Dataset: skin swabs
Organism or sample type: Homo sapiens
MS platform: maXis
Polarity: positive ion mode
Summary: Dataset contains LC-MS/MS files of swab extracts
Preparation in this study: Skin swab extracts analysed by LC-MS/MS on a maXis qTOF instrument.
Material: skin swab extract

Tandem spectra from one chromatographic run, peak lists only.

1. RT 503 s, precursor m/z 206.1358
mz=106.354, h=3 | mz=170.116, h=23 | mz=206.134, h=100

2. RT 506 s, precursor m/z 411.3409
mz=156.974, h=9 | mz=245.050, h=7 | mz=274.814, h=8 | mz=277.894, h=4 | mz=301.139, h=6 | mz=302.948, h=5 | mz=409.300, h=7 | mz=411.344, h=100

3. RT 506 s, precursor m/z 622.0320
mz=101.054, h=13 | mz=228.120, h=21 | mz=259.247, h=12 | mz=281.232, h=13 | mz=284.811, h=17 | mz=295.180, h=13 | mz=619.408, h=16 | mz=619.916, h=13 | mz=620.444, h=13 | mz=622.031, h=100

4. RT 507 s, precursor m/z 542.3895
mz=81.030, h=43 | mz=115.110, h=73 | mz=117.090, h=41 | mz=173.151, h=100 | mz=175.137, h=25 | mz=214.152, h=25 | mz=232.196, h=35 | mz=370.258, h=23 | mz=429.287, h=24 | mz=445.309, h=18

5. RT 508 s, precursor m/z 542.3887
mz=81.029, h=47 | mz=115.111, h=71 | mz=117.088, h=40 | mz=173.152, h=100 | mz=185.133, h=22 | mz=214.153, h=26 | mz=231.194, h=33 | mz=243.172, h=21 | mz=347.281, h=22 | mz=429.284, h=19

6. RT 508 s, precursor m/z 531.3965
mz=115.076, h=11 | mz=115.110, h=69 | mz=117.088, h=100 | mz=118.094, h=12 | mz=166.132, h=13 | mz=173.152, h=58 | mz=175.131, h=76 | mz=176.132, h=9 | mz=233.172, h=43 | mz=291.216, h=11

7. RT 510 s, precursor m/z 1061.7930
mz=115.110, h=36 | mz=117.088, h=13 | mz=173.152, h=100 | mz=231.194, h=61 | mz=232.194, h=11 | mz=233.175, h=9 | mz=289.238, h=31 | mz=347.278, h=17 | mz=405.323, h=13 | mz=1061.790, h=31

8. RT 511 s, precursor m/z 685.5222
mz=127.148, h=8 | mz=251.158, h=9 | mz=261.220, h=100 | mz=262.223, h=12 | mz=319.263, h=39 | mz=321.262, h=8 | mz=377.294, h=10 | mz=435.368, h=7 | mz=494.382, h=7 | mz=685.517, h=12

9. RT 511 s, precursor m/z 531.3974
mz=115.110, h=61 | mz=117.089, h=100 | mz=118.092, h=9 | mz=173.152, h=72 | mz=175.131, h=79 | mz=176.134, h=11 | mz=231.195, h=10 | mz=233.172, h=60 | mz=291.214, h=19 | mz=349.258, h=11

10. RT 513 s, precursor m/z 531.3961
mz=99.078, h=10 | mz=115.110, h=68 | mz=117.089, h=100 | mz=118.093, h=10 | mz=173.151, h=60 | mz=174.154, h=10 | mz=175.131, h=76 | mz=176.132, h=9 | mz=233.172, h=39 | mz=291.219, h=16

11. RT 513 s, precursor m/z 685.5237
mz=175.135, h=11 | mz=193.121, h=10 | mz=251.161, h=13 | mz=261.219, h=100 | mz=262.226, h=13 | mz=319.259, h=59 | mz=377.304, h=8 | mz=378.313, h=8 | mz=494.389, h=9 | mz=685.528, h=25

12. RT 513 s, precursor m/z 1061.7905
mz=101.094, h=14 | mz=115.110, h=42 | mz=117.090, h=17 | mz=173.152, h=100 | mz=175.131, h=11 | mz=231.195, h=48 | mz=289.235, h=45 | mz=347.275, h=13 | mz=463.355, h=11 | mz=1061.782, h=13

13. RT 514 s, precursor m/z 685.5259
mz=117.089, h=11 | mz=193.119, h=10 | mz=215.146, h=14 | mz=261.219, h=100 | mz=262.225, h=15 | mz=319.261, h=48 | mz=320.264, h=11 | mz=377.299, h=10 | mz=493.389, h=10 | mz=685.529, h=18

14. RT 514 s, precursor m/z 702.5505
mz=133.065, h=41 | mz=228.121, h=27 | mz=261.219, h=99 | mz=309.204, h=33 | mz=320.264, h=34 | mz=347.260, h=30 | mz=511.707, h=29 | mz=685.530, h=35 | mz=699.972, h=39 | mz=702.542, h=100

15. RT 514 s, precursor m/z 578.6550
mz=115.110, h=5 | mz=157.122, h=5 | mz=272.205, h=5 | mz=281.907, h=4 | mz=295.270, h=4 | mz=298.351, h=6 | mz=487.338, h=5 | mz=539.405, h=4 | mz=540.009, h=4 | mz=578.656, h=100

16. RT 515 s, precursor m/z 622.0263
mz=81.029, h=12 | mz=117.084, h=12 | mz=157.117, h=12 | mz=159.143, h=13 | mz=274.928, h=22 | mz=289.943, h=16 | mz=311.232, h=13 | mz=313.093, h=14 | mz=620.404, h=15 | mz=622.030, h=100

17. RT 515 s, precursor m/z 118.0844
mz=118.085, h=100

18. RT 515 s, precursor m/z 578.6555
mz=87.078, h=4 | mz=184.104, h=4 | mz=203.093, h=4 | mz=315.289, h=4 | mz=322.790, h=4 | mz=433.802, h=4 | mz=559.560, h=3 | mz=575.372, h=4 | mz=575.427, h=6 | mz=578.658, h=100

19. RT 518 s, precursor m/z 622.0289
mz=89.057, h=10 | mz=133.979, h=9 | mz=175.132, h=10 | mz=206.141, h=8 | mz=264.199, h=9 | mz=397.795, h=11 | mz=455.988, h=11 | mz=619.375, h=11 | mz=620.414, h=9 | mz=622.030, h=100

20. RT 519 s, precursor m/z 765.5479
mz=97.098, h=2 | mz=293.150, h=2 | mz=376.179, h=2 | mz=632.889, h=2 | mz=668.100, h=2 | mz=677.957, h=2 | mz=761.580, h=3 | mz=762.572, h=3 | mz=763.600, h=4 | mz=765.548, h=100

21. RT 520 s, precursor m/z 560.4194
mz=101.096, h=10 | mz=115.073, h=19 | mz=115.110, h=45 | mz=117.089, h=100 | mz=118.091, h=9 | mz=173.151, h=70 | mz=175.130, h=77 | mz=233.174, h=37 | mz=291.213, h=18 | mz=349.260, h=10

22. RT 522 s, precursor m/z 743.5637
mz=85.100, h=8 | mz=251.163, h=6 | mz=261.219, h=100 | mz=262.221, h=11 | mz=309.207, h=10 | mz=319.260, h=34 | mz=320.266, h=12 | mz=377.303, h=11 | mz=435.362, h=6 | mz=743.560, h=14

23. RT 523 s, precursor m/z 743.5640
mz=117.086, h=12 | mz=127.148, h=12 | mz=175.132, h=19 | mz=251.166, h=13 | mz=261.219, h=100 | mz=309.203, h=16 | mz=319.263, h=59 | mz=320.263, h=14 | mz=377.305, h=12 | mz=743.561, h=22

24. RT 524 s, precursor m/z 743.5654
mz=85.099, h=13 | mz=175.129, h=11 | mz=261.220, h=100 | mz=262.223, h=14 | mz=309.205, h=14 | mz=319.261, h=44 | mz=320.260, h=21 | mz=377.302, h=13 | mz=493.383, h=11 | mz=743.571, h=23

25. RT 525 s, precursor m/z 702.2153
mz=107.070, h=28 | mz=167.055, h=31 | mz=281.048, h=58 | mz=298.098, h=31 | mz=355.069, h=73 | mz=356.068, h=55 | mz=371.100, h=100 | mz=463.332, h=27 | mz=582.911, h=29 | mz=699.968, h=33

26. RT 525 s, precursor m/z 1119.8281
mz=115.110, h=43 | mz=159.136, h=38 | mz=173.150, h=100 | mz=174.150, h=28 | mz=175.133, h=45 | mz=231.192, h=92 | mz=249.213, h=29 | mz=289.228, h=63 | mz=347.276, h=68 | mz=579.446, h=32

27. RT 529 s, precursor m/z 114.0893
mz=97.084, h=20 | mz=103.952, h=15 | mz=114.089, h=100

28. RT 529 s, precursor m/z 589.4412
mz=115.111, h=31 | mz=116.114, h=16 | mz=117.088, h=83 | mz=173.152, h=52 | mz=175.131, h=100 | mz=233.175, h=48 | mz=291.218, h=40 | mz=349.250, h=24 | mz=407.309, h=14 | mz=587.537, h=19

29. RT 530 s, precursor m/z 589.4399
mz=115.075, h=28 | mz=115.110, h=78 | mz=117.089, h=100 | mz=118.092, h=23 | mz=173.152, h=95 | mz=175.131, h=84 | mz=233.174, h=43 | mz=234.177, h=17 | mz=291.213, h=26 | mz=587.551, h=20

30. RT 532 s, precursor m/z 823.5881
mz=327.174, h=1 | mz=428.278, h=1 | mz=611.425, h=2 | mz=611.918, h=2 | mz=612.428, h=1 | mz=669.455, h=1 | mz=819.612, h=2 | mz=820.603, h=2 | mz=821.566, h=2 | mz=823.591, h=100

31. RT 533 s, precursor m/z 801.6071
mz=127.148, h=25 | mz=193.116, h=16 | mz=261.216, h=100 | mz=262.220, h=37 | mz=319.260, h=69 | mz=493.385, h=19 | mz=551.428, h=16 | mz=559.505, h=17 | mz=611.410, h=16 | mz=801.605, h=30

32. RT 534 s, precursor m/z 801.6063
mz=175.107, h=18 | mz=177.129, h=13 | mz=193.119, h=12 | mz=261.221, h=100 | mz=262.220, h=16 | mz=309.228, h=13 | mz=319.258, h=39 | mz=320.249, h=16 | mz=377.301, h=20 | mz=611.422, h=20

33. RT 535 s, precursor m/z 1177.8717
mz=115.110, h=73 | mz=173.152, h=100 | mz=173.177, h=18 | mz=231.196, h=68 | mz=289.229, h=18 | mz=347.289, h=19 | mz=405.322, h=26 | mz=446.101, h=19 | mz=521.420, h=19 | mz=1177.879, h=74

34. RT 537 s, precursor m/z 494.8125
mz=127.161, h=39 | mz=228.119, h=53 | mz=271.178, h=40 | mz=274.801, h=43 | mz=315.002, h=40 | mz=318.788, h=100 | mz=408.777, h=46 | mz=426.809, h=49 | mz=489.801, h=42 | mz=492.387, h=74

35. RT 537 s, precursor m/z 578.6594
mz=101.079, h=5 | mz=141.167, h=8 | mz=206.948, h=5 | mz=228.117, h=5 | mz=298.349, h=9 | mz=308.290, h=5 | mz=559.427, h=4 | mz=575.410, h=4 | mz=576.497, h=11 | mz=578.659, h=100

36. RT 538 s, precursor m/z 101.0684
mz=99.537, h=8 | mz=101.069, h=100

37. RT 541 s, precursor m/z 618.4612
mz=99.079, h=12 | mz=100.075, h=9 | mz=115.110, h=71 | mz=117.090, h=100 | mz=173.152, h=80 | mz=175.131, h=59 | mz=231.197, h=13 | mz=233.172, h=46 | mz=291.215, h=21 | mz=349.254, h=11

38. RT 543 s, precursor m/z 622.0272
mz=101.094, h=12 | mz=115.072, h=18 | mz=115.110, h=75 | mz=117.090, h=100 | mz=173.152, h=53 | mz=174.154, h=19 | mz=175.131, h=65 | mz=233.174, h=38 | mz=234.175, h=16 | mz=622.019, h=22

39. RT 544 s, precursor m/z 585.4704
mz=108.082, h=6 | mz=152.028, h=5 | mz=175.008, h=4 | mz=419.947, h=4 | mz=565.074, h=5 | mz=565.720, h=4 | mz=566.506, h=4 | mz=583.301, h=4 | mz=583.612, h=5 | mz=585.469, h=100

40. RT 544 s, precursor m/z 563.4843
mz=197.229, h=24 | mz=228.117, h=67 | mz=255.270, h=18 | mz=281.300, h=19 | mz=282.275, h=100 | mz=310.311, h=77 | mz=315.312, h=19 | mz=327.340, h=17 | mz=503.467, h=19 | mz=560.519, h=20

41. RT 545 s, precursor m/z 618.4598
mz=101.095, h=15 | mz=115.073, h=10 | mz=115.110, h=97 | mz=117.089, h=100 | mz=173.151, h=96 | mz=175.130, h=84 | mz=231.191, h=12 | mz=233.172, h=66 | mz=291.215, h=30 | mz=349.258, h=12

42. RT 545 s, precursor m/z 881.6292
mz=117.093, h=4 | mz=255.000, h=4 | mz=626.394, h=5 | mz=640.440, h=7 | mz=640.923, h=5 | mz=641.939, h=4 | mz=715.788, h=4 | mz=795.533, h=4 | mz=879.681, h=6 | mz=881.630, h=100

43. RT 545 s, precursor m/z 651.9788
mz=115.110, h=81 | mz=117.086, h=86 | mz=173.150, h=100 | mz=228.119, h=44 | mz=233.168, h=76 | mz=301.733, h=43 | mz=648.926, h=60 | mz=649.440, h=44 | mz=649.956, h=41 | mz=651.984, h=87

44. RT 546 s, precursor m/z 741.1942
mz=239.094, h=31 | mz=281.051, h=38 | mz=299.062, h=100 | mz=300.057, h=24 | mz=326.967, h=19 | mz=359.031, h=26 | mz=429.087, h=44 | mz=503.105, h=78 | mz=504.105, h=46 | mz=505.109, h=28

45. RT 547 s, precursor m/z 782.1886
mz=223.059, h=12 | mz=342.014, h=9 | mz=357.066, h=9 | mz=371.101, h=13 | mz=372.095, h=8 | mz=373.099, h=13 | mz=445.119, h=9 | mz=448.109, h=10 | mz=640.453, h=8 | mz=782.191, h=100

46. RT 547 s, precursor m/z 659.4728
mz=101.095, h=25 | mz=115.108, h=56 | mz=173.155, h=100 | mz=174.142, h=26 | mz=175.155, h=30 | mz=226.097, h=28 | mz=231.187, h=52 | mz=272.197, h=63 | mz=613.931, h=24 | mz=657.508, h=28

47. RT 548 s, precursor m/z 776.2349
mz=223.061, h=38 | mz=281.048, h=24 | mz=299.064, h=27 | mz=355.070, h=96 | mz=359.026, h=19 | mz=371.099, h=100 | mz=373.101, h=20 | mz=429.082, h=41 | mz=445.118, h=65 | mz=776.244, h=21

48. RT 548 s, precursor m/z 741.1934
mz=225.043, h=55 | mz=281.054, h=60 | mz=285.009, h=32 | mz=299.065, h=77 | mz=300.063, h=58 | mz=341.012, h=53 | mz=359.022, h=33 | mz=429.085, h=57 | mz=430.090, h=55 | mz=503.103, h=100

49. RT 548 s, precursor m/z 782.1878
mz=150.101, h=20 | mz=175.130, h=19 | mz=225.054, h=20 | mz=299.064, h=26 | mz=373.101, h=26 | mz=374.100, h=20 | mz=447.125, h=39 | mz=640.930, h=19 | mz=778.526, h=20 | mz=782.190, h=100

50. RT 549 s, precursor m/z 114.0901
mz=98.068, h=15 | mz=114.091, h=100

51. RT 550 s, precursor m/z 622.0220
mz=115.108, h=47 | mz=117.090, h=29 | mz=173.153, h=11 | mz=175.135, h=23 | mz=190.898, h=11 | mz=231.187, h=12 | mz=233.179, h=19 | mz=234.176, h=21 | mz=255.261, h=11 | mz=622.028, h=100

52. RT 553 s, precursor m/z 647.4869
mz=101.093, h=19 | mz=115.072, h=15 | mz=115.109, h=56 | mz=117.089, h=100 | mz=173.152, h=60 | mz=174.159, h=13 | mz=175.131, h=61 | mz=231.196, h=17 | mz=233.171, h=50 | mz=291.213, h=31

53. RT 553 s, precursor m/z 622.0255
mz=97.063, h=16 | mz=117.087, h=26 | mz=119.105, h=16 | mz=231.193, h=15 | mz=255.266, h=21 | mz=313.306, h=19 | mz=314.303, h=18 | mz=372.348, h=19 | mz=388.884, h=14 | mz=622.034, h=100

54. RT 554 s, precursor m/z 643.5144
mz=115.110, h=20 | mz=117.088, h=28 | mz=173.111, h=7 | mz=173.153, h=21 | mz=175.130, h=26 | mz=233.172, h=12 | mz=291.213, h=7 | mz=640.442, h=15 | mz=640.964, h=9 | mz=643.512, h=100

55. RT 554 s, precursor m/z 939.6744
mz=261.215, h=7 | mz=507.323, h=5 | mz=668.479, h=5 | mz=713.892, h=5 | mz=724.997, h=5 | mz=842.352, h=6 | mz=869.551, h=6 | mz=876.717, h=6 | mz=936.710, h=6 | mz=939.680, h=100

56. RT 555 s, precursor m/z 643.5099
mz=101.093, h=9 | mz=115.110, h=23 | mz=117.087, h=35 | mz=173.151, h=30 | mz=175.131, h=28 | mz=233.169, h=8 | mz=340.318, h=7 | mz=640.454, h=6 | mz=640.935, h=7 | mz=643.508, h=100

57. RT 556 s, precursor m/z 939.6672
mz=319.230, h=8 | mz=335.214, h=9 | mz=406.957, h=7 | mz=669.971, h=20 | mz=699.435, h=10 | mz=795.927, h=8 | mz=863.631, h=10 | mz=936.184, h=9 | mz=937.667, h=8 | mz=939.675, h=100

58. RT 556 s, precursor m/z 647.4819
mz=101.093, h=10 | mz=115.111, h=75 | mz=117.089, h=100 | mz=173.152, h=98 | mz=174.156, h=13 | mz=175.131, h=71 | mz=176.137, h=9 | mz=231.195, h=19 | mz=233.172, h=55 | mz=291.215, h=17

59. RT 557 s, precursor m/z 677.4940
mz=115.111, h=45 | mz=117.091, h=45 | mz=173.152, h=86 | mz=175.130, h=100 | mz=233.172, h=35 | mz=249.055, h=20 | mz=291.211, h=23 | mz=425.179, h=22 | mz=458.298, h=22 | mz=675.443, h=54

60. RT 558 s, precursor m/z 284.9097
mz=115.963, h=31 | mz=174.856, h=20 | mz=182.982, h=30 | mz=215.893, h=28 | mz=220.869, h=18 | mz=229.139, h=18 | mz=243.883, h=100 | mz=261.888, h=25 | mz=279.895, h=44 | mz=283.133, h=19

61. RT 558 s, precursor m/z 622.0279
mz=151.145, h=21 | mz=254.001, h=12 | mz=307.981, h=14 | mz=355.054, h=12 | mz=475.902, h=19 | mz=476.093, h=12 | mz=560.393, h=16 | mz=619.422, h=12 | mz=620.439, h=16 | mz=622.025, h=100

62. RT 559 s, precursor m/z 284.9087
mz=167.064, h=24 | mz=225.884, h=33 | mz=228.117, h=24 | mz=233.896, h=30 | mz=243.883, h=47 | mz=245.896, h=24 | mz=261.891, h=100 | mz=262.897, h=21 | mz=279.910, h=31 | mz=284.905, h=25

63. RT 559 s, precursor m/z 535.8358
mz=281.296, h=81 | mz=282.278, h=100 | mz=318.791, h=85 | mz=363.176, h=25 | mz=363.795, h=67 | mz=381.798, h=43 | mz=408.790, h=34 | mz=471.785, h=34 | mz=489.814, h=51 | mz=512.823, h=49

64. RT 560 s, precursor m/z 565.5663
mz=117.088, h=41 | mz=228.115, h=41 | mz=229.113, h=43 | mz=281.287, h=42 | mz=282.272, h=60 | mz=309.323, h=57 | mz=310.304, h=100 | mz=375.070, h=45 | mz=499.940, h=43 | mz=563.107, h=47

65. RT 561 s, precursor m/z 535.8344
mz=274.800, h=32 | mz=281.290, h=38 | mz=282.279, h=40 | mz=299.299, h=40 | mz=318.792, h=82 | mz=363.788, h=40 | mz=426.785, h=21 | mz=471.796, h=29 | mz=472.799, h=23 | mz=489.804, h=100

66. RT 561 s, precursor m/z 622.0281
mz=186.048, h=12 | mz=218.098, h=12 | mz=310.312, h=11 | mz=367.134, h=16 | mz=369.003, h=13 | mz=475.989, h=12 | mz=517.874, h=12 | mz=556.918, h=11 | mz=583.471, h=11 | mz=622.025, h=100

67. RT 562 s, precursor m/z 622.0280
mz=143.957, h=16 | mz=204.968, h=16 | mz=214.999, h=21 | mz=320.018, h=21 | mz=333.944, h=17 | mz=534.966, h=17 | mz=544.234, h=15 | mz=550.328, h=15 | mz=593.260, h=15 | mz=622.032, h=100

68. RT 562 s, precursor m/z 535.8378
mz=274.798, h=44 | mz=282.278, h=100 | mz=318.788, h=32 | mz=363.779, h=43 | mz=363.809, h=41 | mz=408.788, h=65 | mz=426.798, h=30 | mz=453.778, h=37 | mz=471.787, h=48 | mz=489.807, h=93

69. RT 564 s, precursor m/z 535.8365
mz=172.862, h=40 | mz=274.799, h=77 | mz=282.276, h=100 | mz=318.790, h=59 | mz=363.793, h=69 | mz=408.780, h=57 | mz=453.779, h=44 | mz=471.796, h=44 | mz=488.817, h=52 | mz=489.803, h=75

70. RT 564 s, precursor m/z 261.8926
mz=219.963, h=95 | mz=237.937, h=27 | mz=239.991, h=63 | mz=243.874, h=100

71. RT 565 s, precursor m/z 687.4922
mz=81.030, h=26 | mz=115.110, h=41 | mz=117.090, h=53 | mz=173.151, h=100 | mz=174.154, h=19 | mz=175.130, h=23 | mz=214.153, h=21 | mz=231.195, h=31 | mz=233.177, h=23 | mz=289.236, h=21

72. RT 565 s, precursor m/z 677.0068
mz=115.110, h=42 | mz=117.089, h=88 | mz=173.152, h=100 | mz=174.154, h=15 | mz=175.132, h=70 | mz=176.132, h=15 | mz=231.189, h=27 | mz=233.172, h=39 | mz=234.179, h=21 | mz=349.255, h=18

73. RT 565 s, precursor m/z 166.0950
mz=123.079, h=92 | mz=124.086, h=100 | mz=126.090, h=54

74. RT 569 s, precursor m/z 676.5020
mz=115.072, h=14 | mz=115.110, h=68 | mz=117.089, h=90 | mz=118.094, h=13 | mz=173.151, h=100 | mz=175.132, h=53 | mz=231.194, h=18 | mz=233.173, h=54 | mz=291.214, h=24 | mz=349.256, h=18

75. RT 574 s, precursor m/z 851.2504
mz=223.062, h=30 | mz=281.050, h=30 | mz=297.080, h=30 | mz=355.068, h=100 | mz=358.063, h=28 | mz=371.099, h=58 | mz=445.111, h=31 | mz=447.120, h=27 | mz=675.976, h=27 | mz=807.989, h=43

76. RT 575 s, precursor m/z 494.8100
mz=272.807, h=33 | mz=273.793, h=36 | mz=274.799, h=84 | mz=316.793, h=48 | mz=318.796, h=73 | mz=379.807, h=35 | mz=381.800, h=35 | mz=446.152, h=38 | mz=471.802, h=82 | mz=489.804, h=100

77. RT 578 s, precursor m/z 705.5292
mz=115.076, h=16 | mz=115.110, h=57 | mz=117.090, h=71 | mz=173.152, h=100 | mz=175.132, h=62 | mz=175.158, h=12 | mz=231.156, h=11 | mz=233.173, h=52 | mz=291.214, h=12 | mz=349.260, h=18

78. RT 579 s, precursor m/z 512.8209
mz=253.263, h=63 | mz=271.270, h=45 | mz=282.275, h=47 | mz=283.290, h=44 | mz=299.306, h=75 | mz=310.319, h=59 | mz=363.783, h=49 | mz=471.792, h=51 | mz=488.939, h=52 | mz=510.508, h=100

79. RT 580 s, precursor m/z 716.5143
mz=101.096, h=26 | mz=115.110, h=56 | mz=117.090, h=26 | mz=173.152, h=100 | mz=175.130, h=27 | mz=214.154, h=21 | mz=231.192, h=43 | mz=233.175, h=25 | mz=243.176, h=32 | mz=289.234, h=23

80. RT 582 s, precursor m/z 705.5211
mz=101.093, h=10 | mz=115.110, h=62 | mz=117.090, h=61 | mz=173.151, h=100 | mz=174.157, h=10 | mz=175.132, h=68 | mz=231.192, h=22 | mz=233.174, h=27 | mz=291.213, h=29 | mz=407.303, h=11

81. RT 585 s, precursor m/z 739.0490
mz=115.110, h=39 | mz=117.089, h=50 | mz=173.149, h=23 | mz=231.188, h=35 | mz=233.179, h=25 | mz=359.765, h=23 | mz=465.339, h=25 | mz=736.574, h=49 | mz=737.071, h=43 | mz=739.052, h=100

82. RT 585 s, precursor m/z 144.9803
mz=103.973, h=22 | mz=104.959, h=20 | mz=116.971, h=23 | mz=117.985, h=20 | mz=118.973, h=21 | mz=119.978, h=31 | mz=121.964, h=100 | mz=126.965, h=16 | mz=128.962, h=26 | mz=144.982, h=66

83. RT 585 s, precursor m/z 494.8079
mz=98.980, h=41 | mz=224.074, h=35 | mz=257.149, h=27 | mz=272.816, h=30 | mz=273.799, h=33 | mz=291.809, h=30 | mz=318.798, h=70 | mz=471.795, h=53 | mz=489.807, h=100 | mz=490.800, h=32

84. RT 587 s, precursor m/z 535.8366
mz=274.803, h=22 | mz=281.299, h=19 | mz=282.278, h=23 | mz=318.785, h=42 | mz=319.790, h=18 | mz=363.790, h=31 | mz=408.787, h=44 | mz=426.806, h=19 | mz=471.794, h=20 | mz=489.802, h=100

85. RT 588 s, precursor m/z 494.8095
mz=274.798, h=81 | mz=277.794, h=32 | mz=290.798, h=37 | mz=291.798, h=38 | mz=299.887, h=34 | mz=318.787, h=63 | mz=363.787, h=54 | mz=379.815, h=31 | mz=471.788, h=47 | mz=489.807, h=100

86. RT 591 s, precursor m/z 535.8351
mz=274.798, h=25 | mz=282.272, h=19 | mz=291.799, h=14 | mz=299.298, h=15 | mz=318.792, h=42 | mz=363.785, h=22 | mz=381.804, h=24 | mz=408.795, h=18 | mz=471.786, h=32 | mz=489.807, h=100

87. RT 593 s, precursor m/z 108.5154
mz=90.510, h=48 | mz=91.496, h=13 | mz=98.513, h=100

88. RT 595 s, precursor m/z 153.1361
mz=107.083, h=1 | mz=124.087, h=6 | mz=136.049, h=9 | mz=153.136, h=100

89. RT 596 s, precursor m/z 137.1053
mz=97.071, h=3 | mz=137.103, h=100

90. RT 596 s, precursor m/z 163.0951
mz=144.087, h=43 | mz=163.098, h=100

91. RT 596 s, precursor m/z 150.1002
mz=80.948, h=6 | mz=96.068, h=10 | mz=108.072, h=5 | mz=109.069, h=10 | mz=119.083, h=7 | mz=150.099, h=100

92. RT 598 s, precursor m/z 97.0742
mz=87.006, h=13 | mz=97.073, h=100

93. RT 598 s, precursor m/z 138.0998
mz=83.047, h=15 | mz=116.968, h=12 | mz=119.961, h=14 | mz=126.966, h=23 | mz=138.096, h=100

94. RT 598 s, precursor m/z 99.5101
mz=74.940, h=11 | mz=77.996, h=30 | mz=78.998, h=25 | mz=79.995, h=33 | mz=83.997, h=22 | mz=87.010, h=13 | mz=88.002, h=60 | mz=89.000, h=80 | mz=93.999, h=17 | mz=97.007, h=100

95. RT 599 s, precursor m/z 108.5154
mz=78.011, h=9 | mz=81.934, h=9 | mz=87.002, h=20 | mz=89.005, h=47 | mz=98.012, h=100 | mz=99.119, h=3 | mz=101.016, h=3

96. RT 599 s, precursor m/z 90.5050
mz=78.998, h=9 | mz=79.015, h=10 | mz=79.994, h=10 | mz=82.995, h=8 | mz=83.997, h=19 | mz=84.994, h=19 | mz=87.002, h=32 | mz=88.002, h=100 | mz=88.021, h=21 | mz=89.001, h=8

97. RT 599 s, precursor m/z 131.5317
mz=83.993, h=12 | mz=92.000, h=14 | mz=97.011, h=19 | mz=108.960, h=19 | mz=109.017, h=12 | mz=110.016, h=15 | mz=111.018, h=100 | mz=112.013, h=27 | mz=115.968, h=14 | mz=117.957, h=13

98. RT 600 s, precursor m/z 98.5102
mz=78.998, h=9 | mz=87.002, h=100 | mz=88.001, h=28 | mz=90.006, h=7 | mz=91.007, h=7 | mz=97.007, h=28

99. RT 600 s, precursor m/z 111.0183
mz=87.002, h=60 | mz=88.003, h=22 | mz=90.006, h=23 | mz=93.002, h=12 | mz=96.009, h=12 | mz=97.007, h=16 | mz=99.011, h=58 | mz=100.010, h=46 | mz=109.017, h=17 | mz=111.018, h=100

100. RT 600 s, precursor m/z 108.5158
mz=87.004, h=81 | mz=89.008, h=50 | mz=90.943, h=6 | mz=96.008, h=100 | mz=98.008, h=40 | mz=99.949, h=50 | mz=102.952, h=9 | mz=105.007, h=32

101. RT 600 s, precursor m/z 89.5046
mz=77.998, h=12 | mz=78.996, h=3 | mz=82.992, h=6 | mz=83.996, h=8 | mz=86.004, h=5 | mz=87.002, h=100 | mz=88.002, h=19
